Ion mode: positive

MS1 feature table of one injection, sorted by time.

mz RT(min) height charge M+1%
658.613 16.42 4.9e1 - -
638.651 16.42 4.6e1 - -
551.530 16.42 4.1e1 - -
686.663 16.42 3.3e1 - -
623.633 16.42 3.2e1 - -
616.574 16.43 6.8e1 - -
678.683 16.43 4.3e1 - -
674.664 16.43 3.4e1 - -
615.559 16.43 3.3e1 - -
597.613 16.43 3.3e1 - -
113.013 16.43 1.6e1 - -
495.473 16.43 1.3e1 - -
406.330 16.44 6.7e1 - -
553.542 16.44 4.8e1 - -
676.681 16.44 3.9e1 - -
547.499 16.44 2.4e1 - -
601.541 16.44 2.3e1 - -
145.956 16.44 2.0e1 - -
702.866 16.44 1.6e1 - -
112.515 16.44 1.5e1 - -
644.607 16.45 6.3e1 - -
622.614 16.45 6.1e1 1 53
650.653 16.45 5.5e1 - -
494.461 16.45 3.6e1 - -
569.585 16.45 3.6e1 - -
793.564 16.45 3.5e1 - -
573.512 16.45 2.3e1 - -
385.277 16.45 1.4e1 - -
619.590 16.46 4.5e1 - -
642.593 16.46 4.3e1 - -
652.652 16.46 3.9e1 - -
670.620 16.46 3.0e1 - -
555.571 16.46 3.0e1 - -
625.661 16.46 2.6e1 - -
504.457 16.46 1.8e1 - -
751.527 16.46 1.1e1 - -
558.504 16.46 2.5e1 - -
542.558 16.46 2.5e1 - -
102.092 16.46 2.2e1 - -
513.515 16.46 1.7e1 - -
510.492 16.47 5.6e1 - -
407.336 16.47 2.1e1 - -
313.243 16.47 1.8e1 - -
589.540 16.48 3.3e1 - -
575.425 16.48 2.4e1 - -
629.581 16.48 2.1e1 - -
659.628 16.48 2.0e1 - -
223.989 16.48 1.9e1 - -
113.964 16.48 1.5e1 - -
545.495 16.48 1.5e1 - -
184.983 16.49 4.2e1 - -
605.581 16.49 4.1e1 - -
647.619 16.49 3.4e1 - -
575.549 16.49 2.6e1 - -
472.480 16.49 1.4e1 - -
593.585 16.50 5.4e1 - -
265.961 16.50 4.3e1 - -
702.688 16.50 2.4e1 - -
535.488 16.50 2.1e1 - -
102.129 16.50 1.5e1 - -
705.518 16.51 3.3e1 - -
527.533 16.51 2.2e1 - -
494.817 16.51 1.7e1 - -
610.619 16.51 5.7e1 - -
591.564 16.51 4.7e1 - -
674.653 16.51 3.9e1 - -
466.437 16.51 1.8e1 - -
514.535 16.51 1.6e1 - -
554.557 16.52 6.6e1 - -
579.576 16.52 4.5e1 - -
569.576 16.52 4.2e1 - -
690.691 16.52 3.1e1 - -
147.931 16.52 1.8e1 - -
401.941 16.52 1.7e1 - -
357.261 16.52 1.5e1 - -
563.541 16.53 5.0e1 - -
362.929 16.53 3.8e1 - -
661.476 16.53 3.4e1 1 60
492.453 16.53 2.5e1 - -
511.513 16.53 1.7e1 - -
383.286 16.53 1.6e1 - -
536.513 16.54 6.4e1 - -
577.539 16.54 3.8e1 - -
399.303 16.54 3.8e1 - -
617.587 16.54 2.9e1 - -
557.464 16.54 1.4e1 - -
519.484 16.54 1.4e1 - -
656.223 16.54 1.4e1 - -
574.525 16.55 5.2e1 - -
658.627 16.55 4.6e1 - -
498.903 16.55 4.5e1 - -
619.147 16.55 3.4e1 - -
605.885 16.55 1.3e1 - -
581.575 16.56 5.0e1 - -
628.589 16.56 4.3e1 - -
583.596 16.56 3.6e1 - -
637.647 16.56 3.0e1 - -
139.988 16.56 2.9e1 - -
679.671 16.56 2.0e1 - -
734.807 16.56 1.7e1 - -
585.597 16.56 1.4e1 - -
430.917 16.57 6.0e1 - -
646.622 16.57 5.6e1 - -
614.558 16.57 5.4e1 - -
443.333 16.57 3.8e1 - -
586.525 16.57 3.7e1 - -
563.532 16.57 3.6e1 - -
497.478 16.57 1.9e1 - -
453.776 16.57 1.7e1 - -
628.189 16.57 6.5e1 - -
406.335 16.57 6.4e1 - -
640.216 16.57 5.5e1 - -
664.668 16.57 4.3e1 - -
633.117 16.57 3.9e1 - -
546.504 16.57 3.8e1 - -
645.599 16.57 2.6e1 - -
671.633 16.57 1.3e1 - -
666.682 16.58 3.6e1 - -
639.649 16.58 2.4e1 - -
149.932 16.58 2.1e1 - -
483.473 16.58 1.7e1 - -
609.621 16.59 4.8e1 - -
338.336 16.59 3.6e1 - -
654.596 16.59 2.6e1 - -
716.717 16.59 2.0e1 - -
587.539 16.59 1.9e1 - -
452.419 16.59 1.2e1 - -
567.558 16.60 4.6e1 - -
362.921 16.60 3.9e1 - -
628.580 16.60 3.7e1 - -
647.636 16.60 3.7e1 - -
494.460 16.60 2.9e1 - -
541.548 16.60 2.5e1 - -
521.487 16.60 2.4e1 - -
102.088 16.60 2.3e1 - -
407.324 16.60 2.3e1 - -
519.470 16.60 1.3e1 - -
662.646 16.61 5.3e1 - -
595.591 16.61 4.6e1 - -
651.660 16.61 3.2e1 - -
680.667 16.61 2.8e1 - -
509.483 16.61 2.4e1 - -
626.658 16.61 2.4e1 - -
689.679 16.61 1.9e1 - -
648.643 16.62 5.3e1 - -
619.596 16.62 4.8e1 - -
635.630 16.62 3.3e1 - -
569.578 16.62 3.1e1 - -
675.654 16.62 2.7e1 - -
702.869 16.62 2.3e1 - -
468.445 16.62 2.0e1 - -
139.984 16.62 3.2e1 - -
103.957 16.62 3.0e1 - -
549.521 16.62 2.9e1 - -
644.596 16.63 4.6e1 - -
553.550 16.63 4.4e1 - -
678.679 16.63 3.8e1 - -
498.899 16.63 3.7e1 - -
558.506 16.63 3.3e1 - -
484.488 16.63 2.9e1 - -
357.257 16.63 1.7e1 - -
102.125 16.63 1.3e1 - -
720.729 16.63 1.2e1 - -
662.663 16.64 5.1e1 - -
621.600 16.64 4.6e1 - -
656.608 16.64 3.4e1 - -
740.706 16.64 1.5e1 - -
732.733 16.64 1.4e1 - -
577.549 16.65 3.4e1 - -
649.651 16.65 2.9e1 - -
547.491 16.65 2.5e1 - -
470.460 16.65 1.9e1 - -
510.500 16.66 5.0e1 - -
658.620 16.66 5.0e1 - -
397.326 16.66 4.3e1 - -
665.674 16.66 2.6e1 - -
575.420 16.66 1.9e1 - -
726.694 16.66 1.8e1 - -
472.486 16.66 1.1e1 - -
524.512 16.67 6.1e1 - -
581.583 16.67 4.6e1 - -
652.670 16.67 3.6e1 - -
182.980 16.67 3.1e1 - -
690.686 16.67 3.0e1 - -
525.509 16.67 2.9e1 - -
355.278 16.67 2.6e1 - -
663.661 16.68 3.2e1 - -
704.693 16.68 2.7e1 - -
466.421 16.68 2.1e1 - -
783.566 16.68 4.4e1 - -
600.541 16.68 3.6e1 - -
656.594 16.68 3.2e1 - -
705.499 16.68 1.5e1 - -
636.635 16.69 6.4e1 - -
406.332 16.69 6.1e1 - -
588.542 16.69 4.9e1 - -
631.594 16.69 3.9e1 - -
139.989 16.69 1.9e1 - -
535.503 16.69 1.9e1 - -
171.152 16.69 1.4e1 - -
197.976 16.69 1.1e1 - -
536.513 16.70 6.3e1 - -
672.645 16.70 3.3e1 - -
553.543 16.70 3.2e1 - -
661.650 16.70 2.6e1 - -
147.933 16.70 2.3e1 - -
650.654 16.71 5.1e1 - -
589.547 16.71 3.0e1 - -
572.529 16.71 2.7e1 - -
186.151 16.71 2.2e1 - -
673.630 16.71 1.8e1 - -
105.955 16.71 1.7e1 - -
660.632 16.72 4.9e1 - -
648.642 16.72 4.9e1 - -
530.463 16.72 2.5e1 - -
504.450 16.72 1.9e1 - -
548.518 16.73 5.9e1 - -
526.531 16.73 5.7e1 - -
676.671 16.73 4.1e1 - -
553.557 16.73 4.0e1 - -
666.670 16.73 3.2e1 - -
702.847 16.73 2.8e1 - -
636.643 16.73 6.7e1 - -
700.659 16.73 2.5e1 - -
511.504 16.73 2.1e1 - -
639.660 16.73 2.0e1 - -
560.509 16.74 5.0e1 - -
129.989 16.74 3.1e1 - -
586.535 16.74 3.0e1 - -
149.931 16.74 2.1e1 - -
544.497 16.74 2.0e1 - -
569.579 16.75 3.1e1 - -
629.571 16.75 2.2e1 - -
567.564 16.76 4.1e1 - -
577.549 16.76 3.4e1 - -
466.440 16.76 2.6e1 - -
521.493 16.76 1.6e1 - -
493.441 16.76 1.5e1 - -
445.314 16.76 1.3e1 - -
678.677 16.77 3.9e1 - -
527.526 16.77 2.5e1 - -
770.828 16.77 2.4e1 - -
355.273 16.77 2.4e1 - -
524.520 16.78 6.2e1 - -
605.584 16.78 4.1e1 - -
702.863 16.78 3.1e1 - -
531.392 16.78 2.6e1 - -
571.482 16.78 2.4e1 - -
537.909 16.78 1.9e1 - -
587.522 16.78 1.8e1 - -
182.187 16.78 1.3e1 - -
526.537 16.79 5.1e1 - -
658.628 16.79 4.3e1 - -
563.536 16.79 3.6e1 - -
684.637 16.79 2.9e1 - -
492.455 16.79 2.6e1 - -
609.612 16.79 4.5e1 - -
551.535 16.79 4.2e1 - -
399.306 16.79 3.8e1 - -
652.655 16.79 3.7e1 - -
537.523 16.79 3.2e1 - -
523.496 16.79 3.2e1 - -
102.126 16.79 1.5e1 - -
715.671 16.79 1.4e1 - -
197.970 16.79 1.1e1 - -
362.925 16.80 4.9e1 - -
666.695 16.80 3.1e1 - -
573.517 16.80 2.4e1 - -
514.539 16.80 2.3e1 - -
540.545 16.81 5.8e1 - -
522.496 16.81 5.6e1 - -
508.484 16.81 5.4e1 - -
560.514 16.81 4.9e1 - -
546.497 16.81 3.7e1 - -
685.439 16.81 3.0e1 - -
525.520 16.81 2.8e1 - -
486.511 16.81 1.8e1 - -
490.416 16.81 1.6e1 - -
588.555 16.82 5.7e1 - -
638.652 16.82 4.9e1 - -
688.683 16.82 3.6e1 - -
661.652 16.82 2.5e1 - -
511.504 16.82 1.9e1 - -
449.356 16.82 1.7e1 - -
583.592 16.83 4.2e1 - -
611.177 16.83 3.8e1 - -
572.508 16.83 3.3e1 - -
661.637 16.83 2.8e1 - -
611.629 16.83 2.7e1 - -
527.536 16.83 2.2e1 - -
702.675 16.83 2.0e1 - -
530.460 16.83 1.9e1 - -
357.265 16.83 1.9e1 - -
504.450 16.83 1.6e1 - -
327.254 16.83 1.4e1 - -
712.669 16.83 1.4e1 - -
648.645 16.84 6.2e1 - -
662.651 16.84 4.9e1 - -
577.546 16.84 3.6e1 - -
520.481 16.84 3.6e1 - -
665.665 16.84 2.5e1 - -
668.605 16.84 2.1e1 - -
539.162 16.84 6.4e1 1 40
510.494 16.84 5.3e1 - -
581.578 16.84 4.6e1 - -
610.620 16.85 5.6e1 - -
551.181 16.85 5.4e1 - -
635.623 16.85 4.6e1 - -
549.524 16.85 3.1e1 - -
326.878 16.85 2.4e1 - -
770.861 16.85 2.0e1 - -
714.687 16.85 1.9e1 - -
546.506 16.86 4.1e1 - -
600.543 16.86 3.6e1 - -
631.599 16.86 3.4e1 - -
605.589 16.86 3.4e1 - -
399.309 16.86 3.3e1 - -
541.556 16.86 3.0e1 - -
692.704 16.86 2.8e1 - -
557.093 16.86 2.6e1 - -
657.594 16.86 2.3e1 - -
593.581 16.87 5.7e1 - -
512.519 16.87 4.3e1 - -
443.325 16.87 3.6e1 - -
532.479 16.87 3.1e1 - -
480.450 16.87 2.8e1 - -
401.941 16.87 2.7e1 - -
468.450 16.87 2.5e1 - -
527.547 16.87 2.1e1 - -
673.650 16.87 1.9e1 - -
465.416 16.87 1.2e1 - -
636.632 16.88 6.7e1 - -
586.533 16.88 3.5e1 - -
633.616 16.88 3.5e1 - -
484.484 16.88 2.9e1 - -
470.460 16.88 2.2e1 - -
497.489 16.88 2.2e1 - -
763.534 16.88 1.5e1 - -
664.671 16.89 4.8e1 - -
607.602 16.89 4.8e1 - -
624.630 16.89 4.3e1 - -
563.539 16.89 4.1e1 - -
494.465 16.89 3.6e1 - -
704.697 16.89 2.9e1 - -
673.888 16.89 2.0e1 - -
627.564 16.89 1.9e1 - -
619.587 16.90 3.8e1 - -
642.588 16.90 3.7e1 - -
563.524 16.90 3.1e1 - -
647.638 16.90 3.1e1 - -
421.334 16.90 2.3e1 - -
718.717 16.90 2.1e1 - -
147.935 16.90 1.8e1 - -
265.963 16.90 6.7e1 - -
628.585 16.90 3.8e1 - -
637.643 16.90 3.3e1 - -
355.281 16.90 2.3e1 - -
549.506 16.91 3.4e1 - -
129.988 16.91 2.9e1 - -
570.604 16.91 2.8e1 - -
682.614 16.91 2.6e1 - -
513.512 16.91 2.2e1 - -
147.930 16.91 1.5e1 - -
579.568 16.92 4.6e1 - -
652.658 16.92 3.9e1 - -
635.631 16.92 3.8e1 - -
611.622 16.92 3.1e1 - -
492.443 16.92 2.3e1 - -
547.499 16.92 2.2e1 - -
667.659 16.92 2.2e1 - -
197.976 16.92 1.6e1 - -
186.153 16.92 1.5e1 - -
105.956 16.92 1.2e1 - -
406.337 16.93 6.0e1 - -
496.480 16.93 3.8e1 - -
802.768 16.93 2.1e1 - -
591.569 16.94 4.5e1 - -
566.887 16.94 4.3e1 - -
601.537 16.94 3.4e1 - -
544.486 16.94 3.3e1 - -
547.507 16.94 1.8e1 - -
623.625 16.95 4.5e1 - -
551.534 16.95 4.2e1 - -
494.473 16.95 3.3e1 1 41
634.877 16.95 3.2e1 - -
478.440 16.95 2.4e1 - -
170.096 16.95 2.2e1 - -
707.713 16.95 1.5e1 - -
527.421 16.95 1.3e1 - -
579.557 16.95 4.9e1 - -
401.935 16.95 2.5e1 - -
490.417 16.95 1.5e1 - -
401.299 16.95 1.5e1 - -
716.686 16.96 2.2e1 - -
619.436 16.96 1.9e1 - -
443.331 16.97 3.6e1 - -
654.585 16.97 3.5e1 - -
141.963 16.97 3.4e1 - -
577.543 16.97 3.2e1 - -
391.283 16.97 2.8e1 - -
